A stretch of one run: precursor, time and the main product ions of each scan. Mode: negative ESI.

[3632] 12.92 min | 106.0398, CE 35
- LARGE (15-100%): 106.0400 65.0133
- SMALL (0-15%): 64.0181 59.9953 79.0290

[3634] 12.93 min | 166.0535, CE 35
- LARGE (15-100%): 166.0537 79.9562
- SMALL (0-15%): 80.9640 74.9926

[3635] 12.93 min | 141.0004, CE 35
- LARGE (15-100%): 74.9927
- SMALL (0-15%): 141.0005 63.9612

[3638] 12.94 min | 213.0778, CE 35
- LARGE (15-100%): 213.0782 64.9691
- SMALL (0-15%): 149.1157 63.9613 147.1001 142.0043 93.0528 141.0007 92.0494 136.0429 157.0155 65.9685 148.1125 156.0115

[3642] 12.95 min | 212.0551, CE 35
- LARGE (15-100%): 64.9691 148.1123 63.9613 141.0007 146.0966 92.0494 136.0429 156.0117
- SMALL (0-15%): 134.0271

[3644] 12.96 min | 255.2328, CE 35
- LARGE (15-100%): 255.2330
- SMALL (0-15%): 250.9394 74.9926 241.9226 207.9483 228.9327 241.9346 229.9438 228.9442 220.9375 215.9437 229.9323 172.9760 251.9387

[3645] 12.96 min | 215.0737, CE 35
- LARGE (15-100%): 215.0739 66.9649
- SMALL (0-15%): 148.9612 149.1157 65.9571 147.1001 144.0000 144.0083 142.9964 93.0529 174.9408 138.0387 132.9836 159.0109

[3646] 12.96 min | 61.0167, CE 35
- LARGE (15-100%): 60.9919

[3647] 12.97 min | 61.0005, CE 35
- LARGE (15-100%): 60.9919

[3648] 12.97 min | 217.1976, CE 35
- LARGE (15-100%): 74.9926 150.9585 134.9810 176.9377 76.9902 203.9467 174.8286 71.0195 214.9012 76.0826 127.9459 68.0258 63.0125 77.0623

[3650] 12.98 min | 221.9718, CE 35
- LARGE (15-100%): 195.9924 221.9718 90.9702
- SMALL (0-15%): 99.9705 177.9814 74.9926 208.9478 217.9534

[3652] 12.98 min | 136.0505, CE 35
- LARGE (15-100%): 136.0507 133.9844 118.0401 67.0290 76.9903 63.9611 64.9691 65.0428 93.0334 111.9729 108.8759 120.1400 91.0731

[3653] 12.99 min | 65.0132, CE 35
- LARGE (15-100%): 65.0133
- SMALL (0-15%): 61.9794

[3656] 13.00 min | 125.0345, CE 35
- LARGE (15-100%): 125.0347 67.0291 88.9888 92.1180 53.9478 65.9975

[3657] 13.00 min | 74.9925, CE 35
- LARGE (15-100%): 74.9926

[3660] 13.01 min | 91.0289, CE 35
- LARGE (15-100%): 91.0290 74.9896 50.0025
- SMALL (0-15%): 59.9662 56.0701 77.9288 74.0233

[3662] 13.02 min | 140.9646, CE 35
- LARGE (15-100%): 74.9926

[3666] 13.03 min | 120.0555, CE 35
- LARGE (15-100%): 120.0557
- SMALL (0-15%): 79.0290 61.9872 65.0133 94.9919 67.9513 67.0871

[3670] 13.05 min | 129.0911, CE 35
- LARGE (15-100%): 129.0911 65.0133 73.8769 73.8746 105.9110
- SMALL (0-15%): 99.0645 65.0449

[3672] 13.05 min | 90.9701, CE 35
- LARGE (15-100%): 90.9702
- SMALL (0-15%): 74.9896 50.0024 59.9661 71.0956 68.0074

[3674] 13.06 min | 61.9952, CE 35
- LARGE (15-100%): 61.9872 61.9952
- SMALL (0-15%): 60.9920

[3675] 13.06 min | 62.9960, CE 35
- LARGE (15-100%): 62.9962

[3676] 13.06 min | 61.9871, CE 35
- LARGE (15-100%): 61.9872 61.9952

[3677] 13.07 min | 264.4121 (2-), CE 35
- LARGE (15-100%): 238.4327 225.4432 251.4232 290.9225 238.9321 217.5968 224.9429 251.9213 120.9440 225.9418 237.9329 250.9223 308.9328 216.4375

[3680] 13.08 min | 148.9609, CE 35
- LARGE (15-100%): 148.9611 74.9927

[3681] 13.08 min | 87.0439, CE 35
- LARGE (15-100%): 87.0440
- SMALL (0-15%): 73.9661 57.9508 65.9687 70.8863

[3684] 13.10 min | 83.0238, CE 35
- LARGE (15-100%): 83.0239
- SMALL (0-15%): 70.9302

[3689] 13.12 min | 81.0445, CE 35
- LARGE (15-100%): 81.0446 65.0133
- SMALL (0-15%): 78.9579 64.0181 73.9304

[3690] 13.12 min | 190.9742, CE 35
- LARGE (15-100%): 190.9743
- SMALL (0-15%): 164.9387 78.9579 132.9833 90.9702 150.9584 172.9634 74.9927

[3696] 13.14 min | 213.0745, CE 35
- LARGE (15-100%): 213.0781 64.9691
- SMALL (0-15%): 149.1156 63.9612 147.1000 142.0043 141.0006 136.0429 92.0494 93.0527 157.0154 137.0463 156.0118 148.1122

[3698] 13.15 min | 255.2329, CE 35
- LARGE (15-100%): 255.2330
- SMALL (0-15%): 241.9221 228.9441 74.9925 250.9393 241.9345 228.9328 207.9485 194.9589 215.9440 242.9222 172.9759 237.9499

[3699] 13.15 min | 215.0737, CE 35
- LARGE (15-100%): 215.0738 66.9649
- SMALL (0-15%): 148.9611 149.1156 65.9571 147.0999 143.9999 93.0528 174.9404 142.9964 144.0081 138.0386 92.0495 192.9512

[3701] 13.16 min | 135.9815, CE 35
- LARGE (15-100%): 135.9818
- SMALL (0-15%): 109.0394 96.0315 133.9840 118.0398 106.0402 76.9902 65.0701 75.9936 65.0133 63.9613 100.8896 64.0180

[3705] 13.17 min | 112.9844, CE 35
- LARGE (15-100%): 68.9946

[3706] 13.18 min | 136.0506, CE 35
- LARGE (15-100%): 136.0505 76.9902 63.9613 106.0400 118.0399 96.0319 55.9932 50.0050 105.0595 54.9072 58.0111

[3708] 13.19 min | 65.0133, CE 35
- LARGE (15-100%): 65.0133
- SMALL (0-15%): 64.0055 64.9691 63.9612

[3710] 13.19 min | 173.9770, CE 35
- LARGE (15-100%): 173.9771 133.9842 74.9926 148.9611 75.9934 132.9835
- SMALL (0-15%): 134.9809 155.9461 76.9902 132.0560 147.0671 53.0437

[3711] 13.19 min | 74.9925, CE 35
- LARGE (15-100%): 74.9927

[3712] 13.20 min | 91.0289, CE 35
- LARGE (15-100%): 91.0291 74.9896 50.0024
- SMALL (0-15%): 64.0181 66.0316

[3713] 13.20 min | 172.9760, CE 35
- LARGE (15-100%): 132.9834 172.9762 74.9926 154.9466
- SMALL (0-15%): 90.9702 132.0557

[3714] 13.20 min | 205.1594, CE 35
- LARGE (15-100%): 205.1595 120.9441
- SMALL (0-15%): 122.9747 180.0150 74.9926

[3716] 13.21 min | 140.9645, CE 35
- LARGE (15-100%): 74.9926
- SMALL (0-15%): 63.9612

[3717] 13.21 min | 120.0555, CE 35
- LARGE (15-100%): 120.0557
- SMALL (0-15%): 65.0133 79.0289 61.9872 79.9561 116.0048 88.8786 51.0799 97.9624 112.0576 74.0344 70.9023 74.0431

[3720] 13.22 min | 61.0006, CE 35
- LARGE (15-100%): 60.9919

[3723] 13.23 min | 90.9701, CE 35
- LARGE (15-100%): 90.9702
- SMALL (0-15%): 74.9896 50.0025 59.9661 83.8697 56.0444 85.0739

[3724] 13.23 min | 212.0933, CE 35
- LARGE (15-100%): 64.9691 148.1123 63.9613 141.0007 146.0966 92.0494 136.0428 156.0117
- SMALL (0-15%): 93.0334

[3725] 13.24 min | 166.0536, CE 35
- LARGE (15-100%): 166.0537 79.9562
- SMALL (0-15%): 74.9926 80.9640

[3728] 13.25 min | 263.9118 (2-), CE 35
- LARGE (15-100%): 224.9427 237.9322 250.9223 215.9376 202.9474 238.4331 263.9116 228.9266 225.4430 259.9272 259.4285 251.4232 216.4380 229.4283

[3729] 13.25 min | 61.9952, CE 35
- LARGE (15-100%): 61.9872 61.9952

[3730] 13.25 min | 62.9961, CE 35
- LARGE (15-100%): 62.9961
- SMALL (0-15%): 60.9919

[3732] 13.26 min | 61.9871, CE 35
- LARGE (15-100%): 61.9872 61.9952

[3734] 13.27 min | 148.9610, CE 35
- LARGE (15-100%): 148.9611 74.9927

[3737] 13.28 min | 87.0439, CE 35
- LARGE (15-100%): 87.0440
- SMALL (0-15%): 74.0633 68.0210 81.8682 72.0146 50.9166

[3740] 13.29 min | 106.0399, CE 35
- LARGE (15-100%): 106.0399
- SMALL (0-15%): 65.0133 64.0181 59.9952

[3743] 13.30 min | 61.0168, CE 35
- LARGE (15-100%): 60.9919

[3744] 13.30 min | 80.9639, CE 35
- LARGE (15-100%): 80.9640
- SMALL (0-15%): 65.0133 78.9578 64.0181 66.9811 61.0613 50.9014 64.9503 61.9446 50.9896 67.0346

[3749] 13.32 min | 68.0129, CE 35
- LARGE (15-100%): 68.0130 50.0024
- SMALL (0-15%): 65.9973

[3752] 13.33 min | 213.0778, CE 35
- LARGE (15-100%): 213.0782 64.9691
- SMALL (0-15%): 149.1156 63.9613 147.0999 142.0043 141.0006 93.0528 92.0494 136.0429 157.0155 137.0464 148.1124 65.9685

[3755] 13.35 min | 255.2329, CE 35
- LARGE (15-100%): 255.2330
- SMALL (0-15%): 241.9222 207.9484 250.9391 228.9331 74.9926 220.0576 242.9220 241.9345 228.9445 194.9586 251.9385 172.9761 215.9435

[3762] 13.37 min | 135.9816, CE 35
- LARGE (15-100%): 135.9818
- SMALL (0-15%): 118.0401 96.0318 67.0292 109.0397 75.9935 76.9904 133.9842 106.0400 94.0400 65.0133 81.0448 64.9692

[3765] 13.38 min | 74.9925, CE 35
- LARGE (15-100%): 74.9926

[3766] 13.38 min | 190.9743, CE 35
- LARGE (15-100%): 190.9743
- SMALL (0-15%): 164.9387 132.9835 90.9702 150.9584 152.9656 78.9578 74.9927

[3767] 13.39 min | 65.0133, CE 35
- LARGE (15-100%): 65.0133
- SMALL (0-15%): 64.0055 64.9691

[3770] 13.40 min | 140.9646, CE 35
- LARGE (15-100%): 74.9926
- SMALL (0-15%): 63.9613

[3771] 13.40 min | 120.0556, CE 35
- LARGE (15-100%): 120.0557
- SMALL (0-15%): 61.9872 79.0289 65.0133 73.9804 95.0089 75.9285 58.9808

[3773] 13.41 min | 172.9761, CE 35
- LARGE (15-100%): 132.9834 172.9762 74.9926 154.9466 90.9702
- SMALL (0-15%): 132.0557 146.0350 154.9583 91.0290

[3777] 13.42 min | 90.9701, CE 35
- LARGE (15-100%): 90.9702
- SMALL (0-15%): 74.9896 50.0025 59.9661 51.0571

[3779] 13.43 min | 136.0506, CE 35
- LARGE (15-100%): 136.0509 109.0396 106.0401 118.0404 67.0291 96.0318 95.0240 63.9613 73.9747 94.0399 73.9041 133.9841 65.0133
- SMALL (0-15%): 91.9296

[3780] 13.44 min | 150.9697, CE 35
- LARGE (15-100%): 71.0127
- SMALL (0-15%): 150.9698 76.9902

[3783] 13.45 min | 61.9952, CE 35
- LARGE (15-100%): 61.9872 61.9952
- SMALL (0-15%): 60.9920

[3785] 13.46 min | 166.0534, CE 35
- LARGE (15-100%): 166.0537 79.9562
- SMALL (0-15%): 80.9640 124.0505 74.9926

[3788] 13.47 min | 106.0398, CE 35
- LARGE (15-100%): 106.0399
- SMALL (0-15%): 65.0133 64.0181 103.9192 59.9953

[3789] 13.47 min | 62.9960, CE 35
- LARGE (15-100%): 62.9962
- SMALL (0-15%): 60.9920

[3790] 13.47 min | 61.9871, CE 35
- LARGE (15-100%): 61.9872 61.9952
- SMALL (0-15%): 60.9920

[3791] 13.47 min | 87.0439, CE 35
- LARGE (15-100%): 87.0440
- SMALL (0-15%): 74.2280 71.0864 74.2616 74.2253 71.4925 68.5018

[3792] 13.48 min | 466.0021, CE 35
- LARGE (15-100%): 466.0028 198.9047 315.9496 447.9920
- SMALL (0-15%): 239.9076 333.9594 312.9384 227.0019 334.9049 429.9781 85.0388 404.8726 58.9095 379.8933

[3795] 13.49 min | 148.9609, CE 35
- LARGE (15-100%): 148.9610 74.9926

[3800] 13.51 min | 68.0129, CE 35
- LARGE (15-100%): 68.0130 50.0025
- SMALL (0-15%): 65.9973

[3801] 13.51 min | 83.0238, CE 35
- LARGE (15-100%): 83.0239
- SMALL (0-15%): 65.0134 61.0014 74.0069

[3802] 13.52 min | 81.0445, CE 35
- LARGE (15-100%): 81.0447 65.0134
- SMALL (0-15%): 64.0181 78.9580

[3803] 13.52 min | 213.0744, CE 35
- LARGE (15-100%): 213.0782 64.9691
- SMALL (0-15%): 149.1157 63.9613 147.1001 142.0043 93.0528 141.0007 92.0495 136.0430 157.0155 137.0465 156.0118 65.9685

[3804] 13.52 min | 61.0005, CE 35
- LARGE (15-100%): 60.9919

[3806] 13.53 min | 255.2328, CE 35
- LARGE (15-100%): 255.2331
- SMALL (0-15%): 219.1407 207.9485 250.9395 228.9442 241.9229 228.9330 241.9345 74.9926 216.9539 229.9327 172.9764

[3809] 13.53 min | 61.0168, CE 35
- LARGE (15-100%): 60.9919

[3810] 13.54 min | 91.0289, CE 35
- LARGE (15-100%): 91.0290 74.9896 50.0024
- SMALL (0-15%): 59.9661 64.0180

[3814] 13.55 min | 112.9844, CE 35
- LARGE (15-100%): 68.9946

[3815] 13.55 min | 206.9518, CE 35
- LARGE (15-100%): 206.9520
- SMALL (0-15%): 132.9834 74.9926 188.9411 126.9039 73.9913 67.9532

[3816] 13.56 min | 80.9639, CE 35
- LARGE (15-100%): 80.9640
- SMALL (0-15%): 65.0134 64.0181 78.9579 67.9530 70.9376

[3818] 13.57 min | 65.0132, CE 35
- LARGE (15-100%): 65.0133
- SMALL (0-15%): 64.0055 64.9691

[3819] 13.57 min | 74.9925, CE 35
- LARGE (15-100%): 74.9926

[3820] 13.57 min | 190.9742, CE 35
- LARGE (15-100%): 190.9743
- SMALL (0-15%): 164.9387 152.9656 71.0126 90.9702 132.9835 150.9588 152.9740

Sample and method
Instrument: Q Exactive
Preparation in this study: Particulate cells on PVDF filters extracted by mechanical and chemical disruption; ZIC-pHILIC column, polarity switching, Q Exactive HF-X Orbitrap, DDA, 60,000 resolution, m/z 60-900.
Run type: standard
Method: HILIC negative mode DDA
Material: standard mix of compounds in water
Run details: chromatography: HILIC; SeQuant ZIC- pHILIC (150 x 2.1mm,5um); sample source: Standards
Study: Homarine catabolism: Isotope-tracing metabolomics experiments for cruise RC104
